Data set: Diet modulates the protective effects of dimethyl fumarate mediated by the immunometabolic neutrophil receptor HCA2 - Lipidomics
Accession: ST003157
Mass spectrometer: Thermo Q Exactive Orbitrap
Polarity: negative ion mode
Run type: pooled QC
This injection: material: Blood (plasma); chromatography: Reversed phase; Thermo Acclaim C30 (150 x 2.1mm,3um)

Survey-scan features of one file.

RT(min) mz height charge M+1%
8.43 755.5379 1.4e5 - -
8.47 840.5325 8.1e5 1 60
8.47 745.5029 6.7e5 1 44
8.47 1666.1002 3.5e5 - -
8.47 2387.6963 3.1e5 1 59
8.47 935.5387 1.0e5 - -
8.53 820.5726 7.9e5 1 56
8.53 1557.0872 7.9e5 - -
8.53 1647.1294 4.3e5 - -
8.53 2453.6796 4.1e5 1 59
8.53 890.5926 3.7e5 1 72
8.53 2556.6710 3.6e5 - -
8.53 2487.6820 3.2e5 1 192
8.53 1818.1087 3.2e5 1 103
8.53 1758.0924 2.9e5 1 66
8.53 847.5898 2.4e5 - -
8.53 1570.1092 1.3e5 - -
8.60 1012.5507 5.8e5 1 53
8.60 818.5165 2.9e5 - -
8.65 1582.0919 6.4e5 1 113
8.65 909.5516 3.9e5 - -
8.65 721.6104 3.3e5 - -
8.70 659.5128 5.6e5 - -
8.70 1424.8255 4.5e5 - -
8.76 2408.6447 6.9e5 - -
8.76 1744.0925 5.9e5 1 122
8.76 557.4572 5.5e5 - -
8.76 963.5388 5.2e5 - -
8.76 2525.6464 3.5e5 - -
8.82 1546.0731 7.9e5 - -
8.82 746.5130 6.0e5 - -
8.82 765.5173 4.4e5 - -
8.82 1548.1005 3.7e5 - -
8.82 1529.1270 3.5e5 - -
8.82 2381.6474 1.5e5 - -
8.86 2307.6610 3.9e5 - -
8.86 819.5282 3.3e5 - -
8.93 843.5481 6.3e5 - -
8.93 847.5339 5.7e5 - -
8.93 808.5340 5.1e5 - -
9.00 1534.1014 6.5e5 1 115
9.00 2435.6694 6.5e5 1 98
9.00 2410.6565 6.1e5 - -
9.06 257.5252 8.0e5 3 51
9.06 804.6441 6.8e5 - -
9.06 1617.0957 6.2e5 - -
9.06 1550.0975 5.4e5 1 121
9.06 802.3285 4.1e5 - -
9.06 844.5700 4.0e5 - -
9.06 2376.6543 2.9e5 - -
9.06 932.5197 1.9e5 - -
9.11 742.4697 7.5e5 - -
9.11 257.7483 7.0e5 - -
9.11 794.5328 6.9e5 1 47
9.11 279.2325 6.0e5 - -
9.11 689.5595 5.7e5 - -
9.11 1604.1415 5.2e5 1 84
9.11 2332.6877 4.8e5 1 79
9.11 884.5644 4.2e5 - -
9.11 671.4666 3.5e5 - -
9.11 390.2826 3.5e5 - -
9.11 2722.9552 3.4e5 - -
9.11 1578.1119 2.8e5 - -
9.11 2309.6630 2.8e5 - -
9.11 257.6291 2.5e5 - -
9.11 697.4819 2.3e5 - -
9.11 260.4145 2.2e5 - -
9.16 343.9943 6.6e5 - -
9.16 819.5486 6.4e5 1 54
9.16 1668.1214 5.7e5 - -
9.16 559.4730 4.1e5 1 40
9.16 810.5267 3.7e5 - -
9.16 561.4883 3.1e5 - -
9.16 260.5268 3.1e5 - -
9.16 2453.6607 2.4e5 1 118
9.16 2255.6386 2.0e5 - -
9.23 845.5657 2.6e5 - -
9.28 2437.6909 8.2e5 1 129
9.28 828.5110 8.0e5 - -
9.28 872.6025 6.1e5 1 65
9.28 814.5604 5.5e5 - -
9.28 2398.7292 5.2e5 - -
9.28 818.5435 3.8e5 - -
9.28 2463.6998 3.1e5 1 108
9.33 1722.1118 8.3e5 1 81
9.33 1548.1000 7.9e5 1 97
9.33 848.5435 6.4e5 1 40
9.33 1619.1068 5.5e5 - -
9.33 1748.1246 5.2e5 1 92
9.33 361.1632 4.7e5 - -
9.33 1697.1013 3.6e5 - -
9.33 2480.6588 3.3e5 - -
9.33 2505.6890 2.7e5 1 180
9.33 1622.1327 2.5e5 - -
9.33 904.6076 2.5e5 - -
9.33 860.5811 2.3e5 - -
9.39 834.5270 4.3e5 - -
9.46 933.5786 8.5e5 1 52
9.46 1477.8593 6.0e5 1 50
9.46 886.6210 5.9e5 - -
9.46 1648.1556 2.6e5 - -
9.52 2458.7385 2.4e5 - -
9.52 1598.1382 1.7e5 1 89
9.52 2461.6975 1.6e5 - -
9.57 885.6671 8.5e5 - -
9.57 2390.7521 8.2e5 1 104
9.57 2524.6983 8.0e5 1 148
9.57 2451.6764 4.1e5 1 168
9.57 2500.6974 3.6e5 1 202
9.57 842.5466 3.3e5 - -
9.57 2489.7083 3.1e5 1 145
9.57 2513.7093 2.9e5 1 126
9.57 2516.7078 2.6e5 - -
9.57 896.6021 2.5e5 - -
9.57 2468.7055 2.3e5 - -
9.57 1543.1638 2.0e5 - -
9.57 2474.7076 1.8e5 1 78
9.63 2476.6915 8.1e5 1 154
9.63 730.5409 7.7e5 1 35
9.63 1704.1391 5.4e5 1 114
9.63 2577.6500 4.6e5 - -
9.63 2603.6581 4.5e5 1 86
9.63 2601.6540 4.5e5 - -
9.63 2568.6753 3.5e5 1 78
9.63 2521.6744 3.5e5 - -
9.63 912.5719 3.4e5 - -
9.63 2544.6761 3.1e5 1 119
9.63 1631.1980 2.7e5 1 73
9.63 2518.6762 2.7e5 1 70
9.63 2615.6632 2.7e5 - -
9.63 2427.6752 2.2e5 1 93
9.63 2541.6798 2.1e5 - -
9.63 2646.6381 1.8e5 - -
9.63 2538.6890 1.8e5 - -
9.63 2471.7318 1.8e5 1 137
9.63 2613.6584 1.7e5 - -
9.63 2669.6496 1.5e5 - -
9.70 749.5229 3.6e5 - -
9.70 1805.1001 3.0e5 1 91
9.70 1862.0733 2.7e5 - -
9.70 967.5519 2.6e5 - -
9.70 808.5126 2.6e5 - -
9.70 1787.1320 2.6e5 1 118
9.70 1831.1151 2.6e5 1 83
9.70 2562.6628 2.4e5 - -
9.70 1711.0991 1.9e5 1 94
9.70 2627.6627 1.9e5 - -
9.70 1620.1460 1.8e5 - -
9.70 2609.6621 1.7e5 - -
9.70 1574.1270 1.5e5 1 135
9.76 750.5454 8.2e5 1 54
9.76 756.5190 8.0e5 - -
9.76 819.5775 5.4e5 - -
9.76 736.5506 5.2e5 1 39
9.76 899.5675 4.0e5 1 36
9.76 1688.1842 3.7e5 - -
9.76 814.5007 3.4e5 - -
9.76 988.5524 3.4e5 - -
9.76 1730.1510 3.2e5 1 107
9.76 1089.5141 2.4e5 - -
9.80 782.5332 6.0e5 1 39
9.80 1749.1161 5.6e5 1 73
9.80 1625.1572 4.7e5 1 67
9.80 1651.1790 3.1e5 - -
9.80 1740.1256 3.1e5 - -
9.80 2533.6805 1.9e5 - -
9.80 2600.6752 1.0e5 - -
9.86 908.5638 8.5e5 1 51
9.86 791.6079 7.8e5 1 48
9.86 1646.1307 7.0e5 - -
9.86 919.6173 6.6e5 1 52
9.86 1725.1117 5.6e5 1 52
9.86 1657.1293 3.4e5 1 101
9.86 976.5520 3.3e5 - -
9.86 1713.1061 3.0e5 1 126
9.86 1781.0995 1.9e5 1 117
9.86 1875.0950 1.1e5 - -
9.92 997.5258 8.4e5 1 56
9.92 1065.5135 4.1e5 1 57
9.92 987.6047 2.3e5 - -
9.92 935.5855 8.8e4 - -
9.99 777.5404 7.9e5 - -
9.99 832.5130 6.9e5 1 57
9.99 1058.5550 2.5e5 - -
9.99 938.5347 2.2e5 1 46
9.99 1006.5231 1.3e5 - -
9.99 894.5473 1.2e5 - -
9.99 1126.5437 1.2e5 - -
10.04 816.5167 3.9e5 - -
10.04 702.5454 1.2e5 - -
10.08 948.5549 7.1e5 1 51
10.08 762.5665 6.2e5 1 49
10.08 1020.5391 4.3e5 - -
10.08 726.5457 3.9e5 1 62
10.08 826.5984 1.6e5 - -
10.08 858.5272 1.2e5 - -
10.14 806.5358 6.3e5 1 50
10.14 1596.1579 5.7e5 1 103
10.14 1626.1731 4.8e5 1 93
10.14 974.5723 4.4e5 1 63
